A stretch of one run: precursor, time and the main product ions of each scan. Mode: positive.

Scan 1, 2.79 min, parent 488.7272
* 159.0766 (542)
* 171.1131 (1000)
* 183.1123 (505)
* 187.1073 (602)
* 197.1266 (640)
* 200.1395 (747)
* 201.1246 (555)
* 229.1174 (653)
* 242.1129 (534)
* 243.1335 (625)

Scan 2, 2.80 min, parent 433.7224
* 110.0716 (1000)
* 132.1025 (270)
* 143.1183 (297)
* 183.1118 (257)
* 189.1234 (222)
* 200.1410 (231)
* 210.1232 (353)
* 213.0869 (198)
* 348.1656 (435)
* 365.1938 (265)

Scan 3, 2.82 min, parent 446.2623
* 132.1028 (741)
* 171.1135 (1000)
* 173.1282 (452)
* 200.1401 (677)
* 201.1238 (844)
* 203.1028 (568)
* 217.0821 (418)
* 219.1345 (825)
* 228.1353 (495)
* 315.1675 (620)

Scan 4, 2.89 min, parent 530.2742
* 129.1010 (386)
* 136.0746 (310)
* 145.0620 (353)
* 173.0548 (552)
* 201.1235 (514)
* 203.1045 (396)
* 229.1564 (676)
* 244.1662 (1000)
* 288.0838 (594)
* 459.2565 (311)

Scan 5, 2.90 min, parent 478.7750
* 115.0862 (144)
* 129.1019 (333)
* 198.1241 (217)
* 199.1090 (106)
* 217.1181 (1000)
* 218.1211 (103)
* 226.1186 (923)
* 227.1210 (138)
* 325.1868 (366)
* 394.2080 (98)

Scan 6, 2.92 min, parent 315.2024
* 120.0443 (161)
* 136.0399 (71)
* 148.0392 (1000)
* 149.0424 (98)
* 166.0499 (515)
* 167.0530 (56)
* 239.1497 (55)
* 281.0547 (145)
* 299.0652 (108)
* 299.1022 (124)

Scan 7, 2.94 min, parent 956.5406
* 126.0571 (154)
* 144.0749 (137)
* 204.0885 (166)
* 325.1874 (210)
* 371.1902 (275)
* 495.2544 (117)
* 513.2680 (171)
* 729.3795 (153)
* 740.4253 (103)
* 956.5382 (1000)

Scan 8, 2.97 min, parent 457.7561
* 129.1034 (174)
* 157.1325 (257)
* 158.0914 (300)
* 172.0714 (240)
* 175.1178 (323)
* 197.1265 (165)
* 215.1383 (1000)
* 229.1265 (231)
* 243.1332 (546)
* 269.1257 (176)

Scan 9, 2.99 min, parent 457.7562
* 129.1015 (309)
* 143.1180 (299)
* 157.1321 (384)
* 158.0923 (326)
* 171.1128 (424)
* 175.1197 (501)
* 215.1386 (1000)
* 229.1529 (446)
* 243.1318 (586)
* 269.1268 (271)

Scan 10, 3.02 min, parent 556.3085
* 126.0575 (95)
* 136.0768 (171)
* 147.0783 (89)
* 186.1221 (143)
* 187.1071 (105)
* 213.0874 (140)
* 214.1176 (409)
* 230.1138 (1000)
* 231.1175 (143)
* 242.0765 (87)

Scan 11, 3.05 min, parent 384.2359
* 110.0710 (322)
* 120.0788 (220)
* 129.1020 (399)
* 136.0754 (1000)
* 155.0805 (166)
* 155.1174 (286)
* 160.0759 (262)
* 197.1645 (181)
* 223.1077 (549)
* 349.0814 (286)

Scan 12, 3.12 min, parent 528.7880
* 129.1023 (858)
* 185.0546 (347)
* 187.1075 (803)
* 202.0815 (383)
* 212.0660 (180)
* 213.0508 (286)
* 230.0766 (1000)
* 230.1493 (514)
* 251.1221 (296)
* 315.2012 (232)

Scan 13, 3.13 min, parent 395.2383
* 120.0807 (325)
* 129.1019 (375)
* 136.0750 (283)
* 185.1651 (335)
* 187.1068 (188)
* 216.0889 (1000)
* 217.0882 (209)
* 240.0878 (524)
* 300.1100 (531)
* 393.2084 (309)

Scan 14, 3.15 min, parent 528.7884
* 129.1024 (873)
* 143.0457 (288)
* 185.0546 (389)
* 187.1065 (934)
* 202.0818 (365)
* 213.0504 (214)
* 230.0768 (1000)
* 230.1513 (463)
* 251.1219 (271)
* 298.1396 (307)

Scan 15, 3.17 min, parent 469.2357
* 102.0549 (456)
* 120.0813 (716)
* 129.1026 (551)
* 147.1130 (659)
* 183.1126 (487)
* 203.1029 (582)
* 216.0972 (805)
* 218.1500 (711)
* 231.0982 (1000)
* 365.2169 (585)

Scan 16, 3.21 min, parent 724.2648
* 111.0454 (91)
* 129.0540 (163)
* 129.1013 (74)
* 147.0659 (78)
* 196.0595 (293)
* 229.1511 (72)
* 268.0830 (79)
* 286.0914 (1000)
* 287.0947 (118)
* 432.1495 (310)

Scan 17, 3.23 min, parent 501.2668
* 110.0704 (320)
* 120.0813 (379)
* 129.1015 (1000)
* 136.0753 (291)
* 143.1211 (347)
* 185.0915 (289)
* 187.1080 (466)
* 217.1188 (292)
* 226.1187 (362)
* 239.1505 (277)

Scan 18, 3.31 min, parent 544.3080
* 129.1017 (172)
* 183.1125 (202)
* 200.1391 (1000)
* 216.0970 (180)
* 228.1346 (356)
* 254.1481 (193)
* 299.1714 (459)
* 300.1585 (184)
* 317.1808 (191)
* 356.1922 (198)

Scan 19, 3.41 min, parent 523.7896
* 120.0811 (141)
* 129.1015 (496)
* 132.1015 (145)
* 136.0751 (193)
* 187.1438 (1000)
* 195.1108 (158)
* 203.1011 (142)
* 215.1383 (288)
* 230.1498 (237)
* 293.1123 (141)

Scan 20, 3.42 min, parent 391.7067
* 119.0484 (107)
* 120.0800 (135)
* 129.1021 (461)
* 136.0756 (1000)
* 137.0786 (115)
* 188.0711 (72)
* 226.1560 (142)
* 235.1436 (167)
* 240.1335 (59)
* 355.1980 (100)

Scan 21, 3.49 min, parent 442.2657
* 110.0709 (117)
* 116.0706 (261)
* 129.1020 (136)
* 186.1232 (386)
* 187.1071 (149)
* 197.1282 (107)
* 214.1182 (1000)
* 215.1076 (94)
* 215.1371 (132)
* 229.1538 (304)

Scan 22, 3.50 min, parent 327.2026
* 110.0707 (164)
* 120.0821 (205)
* 129.1020 (129)
* 130.0655 (119)
* 135.0334 (116)
* 148.0381 (630)
* 153.0425 (133)
* 162.0553 (1000)
* 166.0492 (319)
* 180.0650 (482)

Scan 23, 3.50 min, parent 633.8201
* 110.0712 (164)
* 129.1023 (1000)
* 143.1182 (239)
* 171.1125 (216)
* 187.0715 (192)
* 187.1085 (547)
* 229.1534 (491)
* 249.1242 (197)
* 300.1536 (217)
* 334.1389 (154)

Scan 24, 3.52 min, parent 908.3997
* 213.0866 (91)
* 223.1085 (125)
* 251.1014 (149)
* 270.1076 (71)
* 380.1451 (283)
* 398.1645 (95)
* 416.1772 (1000)
* 417.1796 (208)
* 529.2599 (117)
* 908.3971 (152)

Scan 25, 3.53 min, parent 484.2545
* 110.0706 (960)
* 120.0821 (850)
* 129.1018 (1000)
* 136.0753 (908)
* 156.0770 (488)
* 157.1320 (557)
* 215.1392 (557)
* 216.0987 (452)
* 229.1557 (790)
* 482.2957 (468)

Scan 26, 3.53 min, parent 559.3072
* 183.1106 (183)
* 185.1273 (177)
* 197.1278 (276)
* 201.1230 (1000)
* 202.1270 (161)
* 203.1036 (157)
* 215.1380 (181)
* 229.1178 (518)
* 313.1868 (172)
* 357.1758 (356)

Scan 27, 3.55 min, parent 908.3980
* 223.1094 (111)
* 251.1028 (155)
* 270.1068 (96)
* 380.1448 (207)
* 398.1650 (207)
* 416.1764 (1000)
* 417.1778 (206)
* 493.2265 (101)
* 529.2609 (163)
* 908.3970 (115)

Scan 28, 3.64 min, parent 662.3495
* 129.1016 (467)
* 200.1399 (466)
* 228.1338 (662)
* 267.1458 (609)
* 279.1339 (969)
* 285.1561 (1000)
* 338.2154 (339)
* 339.2016 (394)
* 366.2127 (434)
* 384.2235 (751)

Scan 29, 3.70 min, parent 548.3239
* 183.1486 (312)
* 199.1798 (1000)
* 203.1031 (307)
* 211.1441 (333)
* 227.1756 (298)
* 231.0975 (349)
* 244.1651 (801)
* 302.1324 (190)
* 325.1864 (401)
* 358.2079 (213)

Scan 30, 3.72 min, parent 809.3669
* 216.0967 (292)
* 231.0987 (188)
* 237.1235 (357)
* 244.0921 (1000)
* 343.1611 (633)
* 426.1967 (163)
* 444.2058 (244)
* 555.2382 (211)
* 573.2498 (235)
* 720.3215 (180)

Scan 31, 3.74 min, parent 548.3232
* 110.0710 (541)
* 120.0814 (1000)
* 129.1029 (848)
* 159.0920 (611)
* 169.0974 (507)
* 199.1812 (594)
* 201.1225 (625)
* 203.1046 (672)
* 215.1387 (773)
* 312.1512 (607)

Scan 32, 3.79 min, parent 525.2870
* 102.0542 (48)
* 110.0710 (50)
* 120.0806 (102)
* 129.1023 (70)
* 136.0759 (88)
* 157.1342 (62)
* 183.1480 (40)
* 284.1255 (60)
* 415.2219 (52)
* 525.2881 (1000)

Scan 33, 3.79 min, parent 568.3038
* 120.0808 (202)
* 129.1019 (195)
* 136.0751 (227)
* 187.1067 (196)
* 187.1417 (168)
* 215.1367 (200)
* 229.1534 (1000)
* 233.1642 (179)
* 243.1410 (183)
* 288.1214 (162)

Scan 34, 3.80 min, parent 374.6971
* 120.0821 (401)
* 129.1031 (420)
* 130.0656 (385)
* 159.0905 (617)
* 170.0609 (249)
* 188.0704 (222)
* 217.0815 (420)
* 229.1541 (905)
* 336.1055 (1000)
* 354.1162 (475)

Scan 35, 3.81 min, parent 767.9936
* 102.0552 (166)
* 129.1004 (319)
* 199.0711 (274)
* 203.1007 (203)
* 216.0971 (912)
* 226.0805 (248)
* 231.0983 (214)
* 244.0917 (1000)
* 312.1555 (210)
* 343.1602 (303)

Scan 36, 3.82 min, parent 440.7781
* 119.0492 (78)
* 147.0441 (806)
* 148.0470 (75)
* 206.1176 (1000)
* 207.1201 (149)
* 215.1387 (89)
* 223.1441 (101)
* 277.1909 (295)
* 294.2173 (485)
* 295.2204 (88)

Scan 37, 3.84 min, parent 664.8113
* 110.0720 (192)
* 120.0798 (188)
* 174.0574 (171)
* 201.0682 (200)
* 201.1230 (167)
* 215.1372 (265)
* 229.1556 (1000)
* 230.1574 (236)
* 247.0734 (263)
* 286.1753 (376)

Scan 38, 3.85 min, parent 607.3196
* 110.0706 (536)
* 120.0795 (615)
* 159.0916 (1000)
* 170.0611 (565)
* 187.1057 (563)
* 200.1420 (427)
* 201.1216 (585)
* 227.1549 (458)
* 255.1461 (638)
* 272.1736 (823)

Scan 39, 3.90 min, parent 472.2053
* 147.0430 (170)
* 161.0591 (91)
* 236.1277 (276)
* 299.1015 (629)
* 300.1042 (107)
* 307.2005 (85)
* 317.1120 (1000)
* 318.1149 (172)
* 324.2261 (103)
* 335.1214 (86)

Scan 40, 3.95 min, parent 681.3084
* 120.0803 (1000)
* 143.1173 (265)
* 169.0972 (189)
* 171.1129 (230)
* 249.1229 (221)
* 277.1168 (551)
* 318.1795 (334)
* 392.1477 (255)
* 395.2632 (189)
* 466.3015 (184)

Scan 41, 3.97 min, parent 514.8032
* 116.0712 (480)
* 120.0815 (800)
* 129.1011 (1000)
* 136.0756 (771)
* 187.1426 (374)
* 215.1389 (606)
* 229.1508 (475)
* 244.1644 (433)
* 277.1282 (447)
* 392.1911 (675)

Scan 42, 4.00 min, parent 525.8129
* 129.1014 (408)
* 169.0962 (136)
* 173.1276 (884)
* 199.1075 (397)
* 201.1215 (170)
* 227.1021 (681)
* 229.1546 (1000)
* 230.1572 (127)
* 326.1711 (220)
* 425.7555 (327)

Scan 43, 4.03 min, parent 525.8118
* 120.0799 (370)
* 129.1027 (632)
* 136.0755 (447)
* 173.1289 (1000)
* 199.1078 (282)
* 201.1229 (334)
* 227.1021 (502)
* 229.1532 (823)
* 286.1756 (335)
* 326.1711 (354)

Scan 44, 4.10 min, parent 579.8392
* 129.1021 (289)
* 157.1323 (105)
* 169.0973 (136)
* 173.1281 (1000)
* 186.1233 (316)
* 201.1234 (240)
* 229.1546 (520)
* 301.1478 (112)
* 397.2440 (187)
* 559.3433 (111)

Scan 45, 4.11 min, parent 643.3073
* 136.0753 (1000)
* 166.0859 (211)
* 171.1112 (319)
* 193.0972 (433)
* 308.1218 (255)
* 329.1482 (245)
* 337.1511 (295)
* 432.2222 (197)
* 450.2333 (409)
* 478.2243 (202)

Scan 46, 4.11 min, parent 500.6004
* 120.0798 (395)
* 129.1024 (600)
* 136.0759 (650)
* 147.1138 (322)
* 171.1136 (361)
* 177.0537 (1000)
* 215.1391 (364)
* 234.1104 (416)
* 324.2286 (438)
* 483.2523 (361)

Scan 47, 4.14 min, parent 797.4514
* 129.1021 (136)
* 212.1032 (414)
* 214.1195 (299)
* 228.1366 (140)
* 260.1589 (198)
* 280.1666 (167)
* 325.1873 (236)
* 471.2553 (1000)
* 472.2600 (283)
* 797.4476 (355)

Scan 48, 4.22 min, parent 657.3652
* 129.1028 (114)
* 136.0755 (76)
* 143.1143 (69)
* 180.1009 (82)
* 183.1512 (89)
* 201.1218 (73)
* 215.1386 (82)
* 235.1061 (88)
* 244.1249 (77)
* 657.3657 (1000)

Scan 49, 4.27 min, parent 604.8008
* 120.0803 (252)
* 129.1026 (242)
* 136.0753 (441)
* 159.0907 (537)
* 173.1281 (1000)
* 201.1236 (523)
* 230.1143 (547)
* 233.1634 (269)
* 244.1646 (278)
* 247.1107 (222)

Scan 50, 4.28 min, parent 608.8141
* 132.0804 (108)
* 147.1121 (102)
* 159.0912 (325)
* 173.1282 (1000)
* 201.1225 (443)
* 230.1273 (103)
* 244.1650 (350)
* 258.1236 (110)
* 315.2029 (126)
* 332.1085 (115)

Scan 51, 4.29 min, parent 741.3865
* 120.0818 (40)
* 129.1027 (36)
* 136.0765 (103)
* 177.0531 (51)
* 186.0856 (34)
* 229.1499 (27)
* 263.1042 (67)
* 278.1108 (38)
* 317.1788 (24)
* 741.3857 (1000)

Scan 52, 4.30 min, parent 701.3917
* 120.0813 (12)
* 129.1016 (16)
* 180.1012 (12)
* 227.1060 (14)
* 227.1779 (13)
* 229.1551 (35)
* 246.0908 (12)
* 342.1999 (15)
* 698.3665 (15)
* 701.3920 (1000)

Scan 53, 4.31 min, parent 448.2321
* 103.0542 (73)
* 120.0812 (1000)
* 121.0840 (116)
* 129.1025 (424)
* 201.1235 (58)
* 217.0855 (100)
* 229.1544 (268)
* 235.1089 (77)
* 245.0765 (88)
* 276.1703 (94)

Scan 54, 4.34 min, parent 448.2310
* 120.0807 (1000)
* 121.0837 (129)
* 129.1019 (616)
* 199.1801 (97)
* 201.1236 (120)
* 217.0841 (132)
* 229.1534 (202)
* 245.0770 (95)
* 276.1689 (87)
* 430.1264 (247)

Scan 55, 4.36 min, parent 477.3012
* 129.1007 (210)
* 147.1107 (187)
* 155.0806 (624)
* 199.1786 (981)
* 218.1468 (250)
* 227.1722 (635)
* 256.1257 (237)
* 284.1220 (1000)
* 285.1233 (201)
* 397.2040 (352)

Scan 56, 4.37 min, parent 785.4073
* 120.0784 (12)
* 133.0856 (13)
* 136.0770 (23)
* 171.1095 (15)
* 226.1141 (15)
* 327.1271 (30)
* 398.1661 (16)
* 414.2964 (14)
* 783.3725 (12)
* 785.4070 (1000)

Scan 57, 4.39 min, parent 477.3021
* 120.0801 (275)
* 129.1012 (243)
* 155.0808 (634)
* 199.1785 (987)
* 218.1507 (255)
* 227.1748 (555)
* 256.1280 (222)
* 284.1230 (1000)
* 369.2117 (232)
* 397.2054 (317)

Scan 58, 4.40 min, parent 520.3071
* 143.1171 (1000)
* 171.1118 (789)
* 199.1069 (334)
* 204.1331 (332)
* 227.1013 (596)
* 270.1792 (638)
* 301.1511 (188)
* 318.1755 (298)
* 340.1848 (209)
* 431.2574 (211)

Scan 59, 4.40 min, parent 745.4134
* 120.0802 (34)
* 129.1001 (27)
* 180.1000 (20)
* 199.1803 (15)
* 217.1146 (19)
* 227.1024 (24)
* 340.1823 (21)
* 389.1288 (17)
* 459.2399 (18)
* 745.4156 (1000)

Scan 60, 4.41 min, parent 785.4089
* 120.0802 (56)
* 129.1019 (80)
* 173.1273 (89)
* 178.0521 (57)
* 187.1427 (66)
* 201.1208 (57)
* 215.1357 (59)
* 252.0985 (58)
* 303.1693 (62)
* 785.4087 (1000)

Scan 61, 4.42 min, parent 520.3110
* 120.0808 (268)
* 143.1174 (975)
* 171.1131 (963)
* 185.1658 (295)
* 199.1077 (484)
* 204.1341 (379)
* 227.1030 (1000)
* 270.1813 (577)
* 318.1773 (424)
* 340.1848 (263)

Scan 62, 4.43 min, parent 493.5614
* 110.0711 (512)
* 120.0804 (1000)
* 136.0744 (804)
* 180.1020 (795)
* 187.1080 (586)
* 201.1233 (268)
* 229.1565 (432)
* 237.1225 (442)
* 279.1676 (267)
* 303.1697 (274)

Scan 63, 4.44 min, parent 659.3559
* 129.1028 (219)
* 157.0606 (332)
* 175.0710 (191)
* 226.1538 (370)
* 228.0971 (555)
* 229.1543 (1000)
* 230.1571 (215)
* 246.1094 (209)
* 272.1600 (190)
* 333.1390 (205)

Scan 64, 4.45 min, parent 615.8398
* 120.0809 (336)
* 129.1025 (319)
* 131.0805 (359)
* 159.0749 (466)
* 171.1112 (202)
* 226.1542 (320)
* 229.1543 (1000)
* 325.2254 (170)
* 580.1333 (351)
* 598.1452 (513)

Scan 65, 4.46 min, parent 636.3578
* 120.0803 (396)
* 129.1011 (588)
* 136.0759 (598)
* 173.1258 (429)
* 180.1037 (357)
* 185.1649 (623)
* 213.1597 (1000)
* 215.1359 (354)
* 295.1659 (472)
* 342.2022 (620)

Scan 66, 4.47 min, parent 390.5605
* 110.0716 (1000)
* 120.0798 (434)
* 129.1017 (655)
* 157.1327 (298)
* 159.0917 (698)
* 199.1802 (282)
* 225.0975 (283)
* 235.0826 (282)
* 253.0928 (402)
* 367.1360 (340)

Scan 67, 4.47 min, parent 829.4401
* 133.0865 (13)
* 134.0931 (14)
* 143.0775 (15)
* 187.0684 (13)
* 217.1150 (13)
* 229.1546 (18)
* 298.1526 (16)
* 389.1927 (15)
* 808.4525 (17)
* 829.4404 (1000)

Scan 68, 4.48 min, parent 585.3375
* 110.0710 (648)
* 120.0806 (1000)
* 129.1032 (917)
* 136.0739 (670)
* 157.1334 (792)
* 180.1014 (604)
* 245.1833 (393)
* 367.1321 (526)
* 373.2805 (336)
* 585.3431 (333)

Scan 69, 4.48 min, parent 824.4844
* 99.0437 (260)
* 111.0441 (231)
* 133.0856 (1000)
* 155.0718 (310)
* 173.0879 (249)
* 177.1112 (526)
* 187.1063 (270)
* 199.0959 (286)
* 807.4598 (374)
* 824.4870 (558)

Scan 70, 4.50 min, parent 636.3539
* 120.0814 (205)
* 129.1031 (356)
* 136.0747 (302)
* 180.1008 (214)
* 185.1646 (592)
* 199.1073 (545)
* 207.0806 (191)
* 227.1017 (1000)
* 530.2798 (501)
* 530.7804 (375)

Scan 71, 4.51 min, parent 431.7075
* 110.0709 (524)
* 120.0810 (1000)
* 166.0610 (230)
* 207.1233 (206)
* 235.1186 (506)
* 257.1388 (205)
* 285.1352 (214)
* 364.1783 (199)
* 382.1492 (241)
* 400.1625 (277)

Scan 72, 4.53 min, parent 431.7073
* 110.0711 (798)
* 120.0812 (1000)
* 162.0537 (414)
* 166.0600 (326)
* 180.0655 (381)
* 207.1236 (278)
* 235.1186 (740)
* 364.1761 (310)
* 382.1506 (250)
* 400.1606 (344)

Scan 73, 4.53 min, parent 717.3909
* 101.0702 (271)
* 143.1185 (270)
* 169.1328 (328)
* 171.1125 (414)
* 197.1278 (330)
* 272.1605 (1000)
* 273.1629 (180)
* 299.1696 (926)
* 419.2293 (238)
* 446.2367 (220)

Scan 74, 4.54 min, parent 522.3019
* 120.0824 (230)
* 129.1023 (284)
* 136.0750 (338)
* 143.1196 (222)
* 173.1277 (230)
* 180.0998 (234)
* 199.1802 (1000)
* 227.1751 (721)
* 242.1488 (289)
* 428.2587 (271)

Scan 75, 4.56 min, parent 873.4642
* 120.0828 (63)
* 133.0880 (34)
* 136.0758 (81)
* 152.0763 (25)
* 159.0915 (54)
* 170.0611 (28)
* 180.1011 (35)
* 303.1657 (33)
* 871.8754 (61)
* 873.4645 (1000)

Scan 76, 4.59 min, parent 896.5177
* 242.1514 (346)
* 356.1927 (325)
* 467.2235 (433)
* 569.3342 (298)
* 580.3071 (747)
* 597.3353 (955)
* 693.3925 (515)
* 710.4161 (1000)
* 711.4170 (300)
* 896.5220 (298)

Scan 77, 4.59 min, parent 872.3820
* 120.0801 (367)
* 130.0646 (162)
* 136.0749 (319)
* 141.1031 (162)
* 159.0926 (485)
* 180.0991 (299)
* 227.1754 (182)
* 231.0968 (180)
* 843.6205 (173)
* 872.3828 (1000)

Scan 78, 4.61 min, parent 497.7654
* 120.0804 (1000)
* 129.1025 (709)
* 180.1018 (216)
* 217.0808 (208)
* 219.1486 (249)
* 229.1535 (403)
* 235.1078 (169)
* 245.0755 (227)
* 263.1025 (278)
* 276.1698 (248)

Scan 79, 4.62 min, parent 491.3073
* 102.0538 (537)
* 120.0811 (752)
* 136.0751 (557)
* 180.1030 (793)
* 203.1402 (715)
* 225.1701 (684)
* 253.1626 (621)
* 263.1390 (1000)
* 284.1256 (660)
* 468.3638 (529)

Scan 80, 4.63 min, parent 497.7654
* 120.0803 (1000)
* 129.1017 (652)
* 180.1000 (494)
* 219.1480 (246)
* 229.1538 (414)
* 235.1070 (215)
* 245.0761 (354)
* 263.1020 (282)
* 276.1693 (188)
* 392.1440 (178)

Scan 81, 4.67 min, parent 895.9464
* 223.1049 (940)
* 251.1011 (1000)
* 252.1039 (245)
* 380.1452 (878)
* 381.1442 (297)
* 475.2233 (480)
* 493.2237 (217)
* 649.8362 (348)
* 689.3524 (254)
* 802.4315 (327)

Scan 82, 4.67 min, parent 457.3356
* 120.0803 (126)
* 124.0757 (130)
* 136.0751 (437)
* 164.0705 (1000)
* 165.0731 (132)
* 180.1008 (862)
* 182.0796 (590)
* 185.1648 (266)
* 213.1594 (139)
* 303.1682 (154)

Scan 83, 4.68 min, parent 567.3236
* 120.0802 (530)
* 133.0846 (823)
* 162.0760 (610)
* 179.0689 (417)
* 180.1006 (1000)
* 201.1230 (399)
* 228.1319 (550)
* 229.1537 (406)
* 531.0839 (548)
* 549.0961 (673)

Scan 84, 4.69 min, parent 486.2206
* 110.0699 (156)
* 120.0804 (139)
* 129.1017 (166)
* 180.1018 (189)
* 187.1053 (276)
* 299.1013 (627)
* 317.1118 (1000)
* 318.1142 (188)
* 349.1400 (155)
* 484.3027 (282)

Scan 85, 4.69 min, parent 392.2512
* 120.0801 (1000)
* 121.0832 (110)
* 166.0860 (146)
* 199.1794 (390)
* 206.1229 (122)
* 219.0118 (114)
* 227.1723 (117)
* 233.1639 (302)
* 268.1235 (119)
* 279.1692 (185)

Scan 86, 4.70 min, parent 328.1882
* 120.0423 (81)
* 146.0644 (92)
* 168.0816 (91)
* 196.0734 (317)
* 240.0987 (95)
* 268.1298 (123)
* 284.1625 (172)
* 285.1642 (94)
* 298.1427 (275)
* 328.1884 (1000)

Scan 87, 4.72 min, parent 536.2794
* 104.0524 (161)
* 120.0805 (609)
* 181.0966 (185)
* 206.0989 (502)
* 233.1655 (194)
* 248.1600 (262)
* 251.1201 (1000)
* 252.1226 (195)
* 279.1158 (221)
* 446.2595 (404)

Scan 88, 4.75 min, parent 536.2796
* 120.0802 (967)
* 129.1024 (510)
* 136.0754 (514)
* 180.1012 (493)
* 206.0989 (619)
* 251.1220 (903)
* 345.0851 (478)
* 363.0962 (1000)
* 381.1083 (588)
* 446.2579 (540)

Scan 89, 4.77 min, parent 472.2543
* 136.0865 (58)
* 166.0861 (80)
* 168.0766 (368)
* 170.0920 (58)
* 180.1019 (94)
* 182.0921 (591)
* 183.0948 (65)
* 347.1709 (1000)
* 348.1749 (237)
* 472.2536 (147)

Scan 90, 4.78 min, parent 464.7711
* 120.0815 (317)
* 129.1018 (1000)
* 136.0372 (278)
* 156.0775 (229)
* 180.1016 (468)
* 253.1645 (446)
* 314.1891 (230)
* 412.0553 (243)
* 430.0650 (251)
* 448.0750 (277)

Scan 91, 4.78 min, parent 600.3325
* 129.1019 (817)
* 133.0828 (667)
* 136.0745 (855)
* 180.0995 (545)
* 187.0704 (717)
* 201.1236 (1000)
* 244.0928 (931)
* 305.1574 (534)
* 393.2088 (641)
* 437.2323 (824)

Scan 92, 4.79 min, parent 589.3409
* 120.0807 (1000)
* 133.0865 (971)
* 136.0739 (476)
* 156.0765 (514)
* 166.0864 (648)
* 177.1094 (486)
* 180.1000 (687)
* 229.1501 (593)
* 243.1686 (545)
* 287.1365 (486)

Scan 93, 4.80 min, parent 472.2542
* 120.0799 (159)
* 168.0772 (341)
* 180.1013 (391)
* 182.0915 (626)
* 347.1698 (1000)
* 348.1729 (253)
* 402.1468 (116)
* 420.1539 (575)
* 421.1605 (309)
* 438.1650 (327)

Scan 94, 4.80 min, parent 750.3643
* 166.0873 (621)
* 185.0907 (813)
* 187.1422 (750)
* 201.1239 (723)
* 229.1165 (551)
* 280.1635 (835)
* 298.1750 (1000)
* 326.1729 (671)
* 369.2086 (599)
* 522.2553 (923)

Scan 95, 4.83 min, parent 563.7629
* 110.0718 (236)
* 120.0803 (404)
* 136.0758 (365)
* 180.1016 (242)
* 207.1229 (216)
* 235.1182 (559)
* 237.1226 (1000)
* 238.1239 (225)
* 382.1846 (302)
* 400.1587 (239)

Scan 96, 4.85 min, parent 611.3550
* 113.0625 (299)
* 120.0800 (428)
* 133.0857 (1000)
* 137.0580 (292)
* 155.0703 (375)
* 166.0854 (257)
* 177.1110 (573)
* 180.0994 (443)
* 215.1357 (280)
* 287.1492 (275)

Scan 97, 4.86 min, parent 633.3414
* 120.0807 (266)
* 133.0860 (425)
* 173.1279 (131)
* 177.1116 (313)
* 199.0954 (131)
* 303.1407 (129)
* 630.3292 (253)
* 630.8265 (220)
* 631.3457 (204)
* 633.3391 (1000)

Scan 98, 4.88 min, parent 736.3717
* 136.0757 (1000)
* 175.1191 (527)
* 185.1263 (339)
* 187.1077 (542)
* 201.1235 (445)
* 314.6743 (507)
* 463.2553 (727)
* 531.2847 (396)
* 628.3388 (935)
* 629.3408 (472)

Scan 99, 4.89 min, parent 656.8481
* 110.0716 (708)
* 120.0796 (911)
* 129.1025 (696)
* 133.0872 (755)
* 175.1185 (803)
* 180.1027 (730)
* 187.1427 (892)
* 201.1219 (679)
* 215.1379 (749)
* 272.1712 (1000)

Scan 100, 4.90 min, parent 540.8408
* 155.0812 (557)
* 203.1383 (698)
* 239.1492 (1000)
* 240.1522 (319)
* 256.1292 (287)
* 256.1757 (479)
* 284.1225 (792)
* 352.2341 (558)
* 454.3487 (469)
* 482.3435 (441)

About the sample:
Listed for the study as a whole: Homo sapiens, Rattus norvegicus
Acquired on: maXis
Preparation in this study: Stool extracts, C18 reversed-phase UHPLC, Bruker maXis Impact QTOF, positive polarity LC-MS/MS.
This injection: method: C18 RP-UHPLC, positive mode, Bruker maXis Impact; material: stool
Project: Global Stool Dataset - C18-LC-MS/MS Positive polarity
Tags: Stool
